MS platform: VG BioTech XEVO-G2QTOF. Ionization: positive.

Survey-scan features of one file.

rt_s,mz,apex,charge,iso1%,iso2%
257,197.116,2.4e2,-,-,-
257,439.269,2.3e2,-,-,-
257,623.373,1.3e2,-,-,-
257,125.061,1.3e2,-,-,-
257,485.256,5.6e2,-,-,-
257,381.137,4.4e2,-,-,-
257,439.277,3.6e2,-,-,-
257,217.157,3.1e2,-,-,-
257,529.202,1.4e2,-,-,-
257,783.408,1.3e2,-,-,-
259,466.182,6.6e2,-,-,-
259,467.240,6.2e2,-,-,-
259,457.287,4.4e2,-,-,-
259,314.137,4.2e2,-,-,-
259,405.277,3.8e2,-,-,-
259,440.285,3.6e2,-,-,-
259,191.145,2.5e2,-,-,-
259,460.291,1.8e2,-,-,-
259,237.149,1.7e2,-,-,-
259,130.962,1.7e2,-,-,-
259,145.100,1.7e2,-,-,-
260,283.168,3.0e2,-,-,-
260,151.076,2.3e2,-,-,-
260,393.317,1.9e2,-,-,-
260,487.253,1.6e2,-,-,-
260,433.235,1.4e2,-,-,-
262,195.065,6.8e2,-,-,-
262,213.183,3.5e2,-,-,-
262,451.254,2.9e2,-,-,-
262,137.096,2.7e2,-,-,-
262,237.187,2.5e2,-,-,-
262,339.101,2.4e2,-,-,-
262,135.115,2.0e2,-,-,-
262,840.448,1.7e2,-,-,-
262,125.094,1.6e2,-,-,-
262,467.208,1.4e2,-,-,-
262,147.114,1.4e2,-,-,-
263,315.148,3.3e2,-,-,-
263,549.207,2.2e2,-,-,-
263,161.133,1.8e2,-,-,-
